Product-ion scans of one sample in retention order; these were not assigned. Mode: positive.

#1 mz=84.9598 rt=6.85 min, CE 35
54.088 100

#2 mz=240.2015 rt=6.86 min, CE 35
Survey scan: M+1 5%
240.203 100
105.786 56
88.420 46
84.489 51
70.633 44
70.397 51

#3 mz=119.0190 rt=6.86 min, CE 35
112.473 76
83.536 88
80.141 73
70.516 100
70.131 91
69.898 80
62.880 75
62.405 83
61.397 79
55.532 76
55.367 72
54.069 70
53.738 74
52.148 78

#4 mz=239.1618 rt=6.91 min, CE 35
239.163 100
214.235 16
119.082 17
91.057 17
89.060 18

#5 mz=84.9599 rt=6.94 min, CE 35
74.261 93
68.312 100

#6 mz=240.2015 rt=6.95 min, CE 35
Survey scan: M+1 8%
240.202 100
225.139 36
146.085 37
83.963 33

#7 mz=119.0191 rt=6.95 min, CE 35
91.054 100
87.426 53
72.644 47
72.081 80
55.514 55

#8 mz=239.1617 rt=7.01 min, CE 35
239.163 100
222.067 23
221.093 26
207.107 20
188.983 22
140.815 24
138.119 26
126.019 63
125.016 23
124.011 22
81.070 25
80.978 22
75.973 20
74.013 24

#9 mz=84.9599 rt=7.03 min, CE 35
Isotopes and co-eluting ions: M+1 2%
76.689 100
75.875 89
73.624 95
58.652 100
56.965 93
56.514 90

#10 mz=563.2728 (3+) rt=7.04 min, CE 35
722.874 28
722.375 27
666.332 46
665.832 67
609.792 37
609.290 51
481.917 25
480.246 28
358.163 37
245.078 87
243.135 20
217.083 61
86.097 100
70.065 36

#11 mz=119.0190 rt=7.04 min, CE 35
117.369 71
99.562 78
91.055 94
87.081 96
85.427 75
84.844 80
72.081 100
66.396 75
56.612 74
55.517 74
54.286 69

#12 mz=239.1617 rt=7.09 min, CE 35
239.163 100
176.151 21
117.114 21
100.137 21
81.070 31
67.054 23
58.967 24
55.054 34

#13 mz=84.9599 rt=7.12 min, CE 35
78.711 94
78.098 100
68.568 92
62.549 82

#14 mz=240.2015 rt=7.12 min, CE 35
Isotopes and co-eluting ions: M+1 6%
240.202 100
232.553 66
199.414 73
140.134 71
106.647 68
104.225 61
100.375 65
97.911 66
96.449 67
79.126 60
78.316 64
56.428 71
54.267 73
53.102 69

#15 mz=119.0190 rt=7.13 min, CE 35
105.004 74
91.055 100
74.998 62
70.884 54
69.070 68
63.008 84
61.031 53

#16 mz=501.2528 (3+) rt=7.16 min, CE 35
621.305 33
501.258 36
495.915 44
343.171 32
264.262 35
261.161 32
233.166 51
156.077 79
129.103 49
120.081 100
110.072 60
86.097 71
84.081 58
70.065 98

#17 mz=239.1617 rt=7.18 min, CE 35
239.163 100
232.274 20
220.066 17
62.036 16
58.938 17
58.904 18
57.070 17

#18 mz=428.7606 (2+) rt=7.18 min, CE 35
630.345 9
515.322 21
511.288 8
396.263 12
359.030 9
342.204 11
297.194 10
284.125 6
227.176 17
199.181 28
173.547 21
129.103 31
86.097 100
70.065 13

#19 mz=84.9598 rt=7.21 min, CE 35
64.558 100
51.894 90

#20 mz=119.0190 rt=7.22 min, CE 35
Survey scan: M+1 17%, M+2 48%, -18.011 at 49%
91.055 67
87.081 61
72.081 100
69.070 74

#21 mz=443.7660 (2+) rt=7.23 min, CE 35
661.362 6
660.359 18
545.331 15
426.273 8
342.204 9
327.204 6
230.151 7
227.176 19
199.181 40
129.103 27
86.097 100
84.081 7
70.066 10
69.070 5

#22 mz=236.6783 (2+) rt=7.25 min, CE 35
419.485 6
389.468 5
359.267 15
223.064 37
173.547 10
129.103 69
107.053 8
91.058 10
86.097 100
84.081 60
73.047 20
72.081 14
69.070 18
57.070 5

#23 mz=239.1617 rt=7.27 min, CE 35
239.163 100
157.857 16
99.878 19
81.070 31
66.927 17

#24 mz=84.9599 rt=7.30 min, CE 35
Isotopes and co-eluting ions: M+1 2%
75.675 94
68.718 88
66.688 100
63.779 88
62.896 84

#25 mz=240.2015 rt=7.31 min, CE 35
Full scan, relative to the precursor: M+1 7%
240.202 100
159.560 46
119.781 34
109.655 39
109.378 40
103.163 43
101.029 35
77.274 40
69.960 35
54.702 33

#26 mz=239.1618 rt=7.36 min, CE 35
239.163 100
133.957 19
118.923 20
116.899 19
97.852 20
89.903 18
55.952 18

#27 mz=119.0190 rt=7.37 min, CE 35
115.247 61
112.124 59
107.650 63
91.055 76
82.249 66
72.081 100
69.267 58
51.231 73

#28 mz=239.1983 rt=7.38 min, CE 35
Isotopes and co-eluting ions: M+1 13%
239.199 100
205.795 7
177.926 7
81.070 9
67.055 8

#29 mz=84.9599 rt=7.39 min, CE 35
73.297 90
70.128 100
62.579 99
61.611 85
50.535 82

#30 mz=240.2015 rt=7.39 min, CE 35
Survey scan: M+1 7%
240.203 100
238.636 44
224.380 44
215.667 48
178.571 51
138.738 44
129.798 45
90.099 42
86.199 45
84.338 43
79.758 47
71.240 46
69.452 51
67.717 50

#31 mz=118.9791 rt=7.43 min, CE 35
110.968 97
105.038 69
73.973 76
72.081 100
72.045 91
70.034 70
63.008 73
60.041 70
59.906 66

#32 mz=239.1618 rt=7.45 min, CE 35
239.163 100
208.020 14
189.852 16
175.159 16

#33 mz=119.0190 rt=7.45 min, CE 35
102.789 84
100.027 100
93.800 98
80.460 77
71.354 86
69.070 84
56.756 86

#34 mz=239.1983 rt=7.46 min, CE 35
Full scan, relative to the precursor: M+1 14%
239.199 100
169.204 6
161.207 6
97.942 7
77.915 7

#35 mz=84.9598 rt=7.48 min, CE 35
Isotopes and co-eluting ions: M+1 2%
78.401 52
68.245 46
59.267 52
57.442 46
56.965 100
54.206 52

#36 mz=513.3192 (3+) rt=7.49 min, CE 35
656.895 16
656.394 35
513.322 100
437.932 7
297.241 12
258.109 9
227.176 13
199.181 24
173.535 15
129.103 25
105.926 7
86.097 85
84.081 12
72.081 10

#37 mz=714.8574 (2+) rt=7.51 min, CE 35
876.190 6
788.542 7
714.860 100
657.409 6
656.321 6
444.294 39
274.188 15
268.453 6
246.871 6
102.644 6
72.081 30
68.186 6
67.089 7
66.936 6

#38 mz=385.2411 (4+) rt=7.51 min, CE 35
789.457 11
476.296 19
475.961 23
475.626 29
438.266 28
437.931 44
414.257 13
199.181 20
191.977 11
129.103 30
126.721 10
86.097 100
84.081 10
72.081 21

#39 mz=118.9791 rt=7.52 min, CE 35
101.108 74
96.903 83
91.055 91
77.077 77
72.081 100

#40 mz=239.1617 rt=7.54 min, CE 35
239.163 100
166.916 22
153.152 21
115.040 23
104.975 20
80.041 20

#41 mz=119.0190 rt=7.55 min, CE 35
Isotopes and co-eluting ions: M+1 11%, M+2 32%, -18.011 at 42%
114.972 65
91.055 100
72.081 65
69.070 54
63.937 52
55.060 71

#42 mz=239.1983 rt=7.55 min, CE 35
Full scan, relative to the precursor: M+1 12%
239.199 100
200.290 8
189.567 7
175.307 8
173.535 22
101.179 7
72.369 7
60.728 7
53.199 8

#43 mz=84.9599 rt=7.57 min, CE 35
81.032 99
78.531 100
74.835 97
74.589 85
62.050 91
58.823 91
57.218 98
56.348 87
50.880 85
50.117 89

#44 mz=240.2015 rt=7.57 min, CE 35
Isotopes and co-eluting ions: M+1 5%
240.202 53
197.497 29
173.547 100
131.630 31
84.295 26
80.875 29
80.722 26
68.205 31
57.379 25

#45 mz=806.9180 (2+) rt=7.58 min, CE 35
955.918 35
806.919 67
436.907 38
400.029 29
267.240 33
216.924 32
185.166 38
173.535 100
86.097 66
85.914 34
72.298 31
72.081 43
71.501 30
70.044 30

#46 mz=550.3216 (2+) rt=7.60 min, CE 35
887.488 15
789.418 9
788.417 25
675.333 30
560.305 14
550.324 17
444.248 13
312.230 24
213.160 97
185.165 100
173.548 9
147.113 9
86.097 76
72.081 84

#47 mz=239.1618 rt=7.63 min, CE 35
239.163 100
168.090 27
99.874 26
95.086 28
73.047 29

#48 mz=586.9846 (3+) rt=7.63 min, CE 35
1041.677 14
772.914 15
659.726 15
575.316 15
574.982 28
231.099 19
215.140 19
203.103 14
187.145 20
185.092 17
129.102 15
116.071 18
86.097 100
70.065 21

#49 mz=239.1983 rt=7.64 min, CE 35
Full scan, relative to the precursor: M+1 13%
239.199 100
163.156 7
147.182 7
137.141 7
83.928 8

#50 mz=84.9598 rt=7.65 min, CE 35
71.924 100

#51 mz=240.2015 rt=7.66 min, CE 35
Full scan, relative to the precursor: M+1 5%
240.203 100
185.144 52
75.079 53
70.095 55
59.906 60

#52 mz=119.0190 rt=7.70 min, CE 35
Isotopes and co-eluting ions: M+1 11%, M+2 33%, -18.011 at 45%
113.854 83
111.847 80
96.892 94
93.014 79
72.081 76
72.045 100
56.898 100

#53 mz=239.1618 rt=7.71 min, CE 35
239.163 100
217.161 25
199.222 27
73.047 24
57.070 35

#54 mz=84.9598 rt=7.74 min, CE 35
56.447 100
54.772 89

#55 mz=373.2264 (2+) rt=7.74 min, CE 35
559.383 24
357.069 75
287.008 60
270.977 17
228.171 20
187.072 26
159.077 100
132.102 22
129.103 82
91.058 44
86.097 74
84.081 37
73.047 71
72.081 46

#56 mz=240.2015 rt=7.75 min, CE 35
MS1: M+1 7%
240.203 100
230.124 76
178.905 72
103.053 68

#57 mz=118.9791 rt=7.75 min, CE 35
94.998 46
91.055 54
69.070 100
68.001 49

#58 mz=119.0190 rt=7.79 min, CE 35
77.052 93
69.070 97
59.041 86
51.972 100

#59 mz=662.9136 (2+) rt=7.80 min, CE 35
1072.534 3
1003.048 3
662.916 100
624.896 3
549.830 3
328.212 3
258.109 5
244.166 4
227.176 4
199.181 11
129.103 5
86.097 30
84.081 7
70.065 4

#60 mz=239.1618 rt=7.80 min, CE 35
239.163 100
157.169 20
155.106 20
79.054 22

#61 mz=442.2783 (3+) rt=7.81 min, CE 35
607.378 15
606.875 35
606.372 34
550.835 7
550.334 41
549.832 56
456.799 11
227.177 7
199.181 21
129.103 15
86.097 100
84.081 15
72.081 7
69.070 10

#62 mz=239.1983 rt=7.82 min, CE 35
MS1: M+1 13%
239.199 100
221.024 8
109.102 9

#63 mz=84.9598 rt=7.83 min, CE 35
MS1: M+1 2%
81.816 73
73.306 100
67.202 85

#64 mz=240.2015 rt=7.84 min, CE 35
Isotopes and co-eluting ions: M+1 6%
240.202 100
215.686 52
191.786 46
129.150 47
102.699 54
101.340 50
80.738 51
73.370 52
62.542 47
60.560 54
50.215 48

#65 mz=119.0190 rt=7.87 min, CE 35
104.653 54
72.282 49
72.081 100
70.852 48
69.070 85
65.800 56
54.558 57
53.655 57
53.411 57
52.849 56
50.111 50

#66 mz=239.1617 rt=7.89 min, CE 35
239.163 100
222.113 14
202.032 15
168.912 14
134.859 16
114.075 15
91.920 16
89.060 15
80.948 18
64.909 13
60.897 15
53.917 14
51.954 15
51.025 17

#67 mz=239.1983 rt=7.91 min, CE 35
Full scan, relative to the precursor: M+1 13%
239.199 100
235.072 7

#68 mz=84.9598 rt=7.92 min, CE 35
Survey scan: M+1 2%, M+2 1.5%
69.088 90
66.980 83
50.139 100

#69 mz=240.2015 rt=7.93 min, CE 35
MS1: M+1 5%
156.863 100
114.007 89
85.991 91
72.952 86

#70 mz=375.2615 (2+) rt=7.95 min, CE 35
592.427 11
591.424 42
375.263 8
173.547 10
158.118 18
116.108 13
116.071 7
98.097 6
84.053 5
83.050 100
81.070 4
72.081 10

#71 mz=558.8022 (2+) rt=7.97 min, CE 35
874.474 15
743.433 11
573.328 11
558.804 20
437.742 8
345.214 37
248.161 14
243.135 63
215.140 42
199.108 8
171.113 9
147.113 13
86.097 100
70.065 11

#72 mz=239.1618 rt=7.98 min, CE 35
239.163 100
162.973 19
94.091 21
81.070 22
73.047 32
61.966 21

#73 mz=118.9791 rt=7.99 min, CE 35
91.055 98
87.081 72
72.081 100
69.070 82
67.021 68
62.970 63

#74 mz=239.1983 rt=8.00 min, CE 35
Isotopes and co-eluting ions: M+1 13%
239.199 100
102.884 7
70.001 7
69.042 8

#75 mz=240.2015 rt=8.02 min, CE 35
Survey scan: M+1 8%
240.202 100
212.751 60
207.019 56
121.997 57
66.990 62

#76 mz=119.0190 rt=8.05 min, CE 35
104.443 89
102.502 86
100.212 87
97.236 89
75.447 82
57.151 89
51.396 100

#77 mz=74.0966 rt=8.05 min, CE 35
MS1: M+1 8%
74.097 100
66.993 9
55.549 10
55.243 9

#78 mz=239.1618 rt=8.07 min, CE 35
239.163 100
209.930 23
68.993 21
56.903 21
54.016 25
50.067 29

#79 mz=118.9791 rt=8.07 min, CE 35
107.698 61
87.081 100
69.070 74
60.104 75
50.213 62

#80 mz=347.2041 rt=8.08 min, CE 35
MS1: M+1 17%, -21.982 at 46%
347.205 100
220.994 2
194.796 2
144.853 2
51.989 2

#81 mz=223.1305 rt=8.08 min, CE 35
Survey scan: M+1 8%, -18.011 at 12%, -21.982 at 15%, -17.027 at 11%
223.132 51
209.013 46
191.105 37
169.998 31
149.024 100
101.044 39
81.070 32
79.055 28
73.047 32
68.056 32

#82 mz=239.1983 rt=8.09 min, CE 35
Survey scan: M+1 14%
239.199 100
109.140 7
92.090 5
85.065 6
66.041 6

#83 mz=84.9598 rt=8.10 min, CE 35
60.716 100

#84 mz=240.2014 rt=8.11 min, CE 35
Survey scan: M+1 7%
240.202 100
180.066 82
166.050 41
140.049 44
54.929 36

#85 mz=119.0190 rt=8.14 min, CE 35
87.081 69
84.384 48
72.081 56
69.070 100
59.685 47
58.873 43

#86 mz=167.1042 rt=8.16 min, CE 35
125.039 4
121.017 12
111.024 6
107.001 6
102.971 8
97.008 5
88.991 6
84.960 100
70.980 5
56.965 10

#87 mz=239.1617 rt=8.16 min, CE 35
239.163 100
218.946 12
206.190 13
168.173 11
89.060 12

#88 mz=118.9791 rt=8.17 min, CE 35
72.081 100
72.045 95
69.070 65
59.924 51
59.049 49

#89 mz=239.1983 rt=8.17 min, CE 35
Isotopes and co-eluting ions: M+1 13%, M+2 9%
239.199 100
116.056 7
103.856 7
95.086 8

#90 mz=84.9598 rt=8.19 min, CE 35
65.310 86
63.576 100
55.944 91
52.774 96
50.228 76
50.185 85

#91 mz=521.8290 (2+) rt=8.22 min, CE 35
816.484 14
667.742 6
521.833 20
460.314 8
258.109 11
227.176 27
199.181 39
187.072 5
173.547 13
132.102 6
129.103 21
86.097 100
84.081 9
72.081 9

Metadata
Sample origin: Vibrio cholerae
Acquired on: Thermo Fusion Orbitrap
Sample: material: bacterial cells; method: rp pos; strain: N16961 background
Dataset: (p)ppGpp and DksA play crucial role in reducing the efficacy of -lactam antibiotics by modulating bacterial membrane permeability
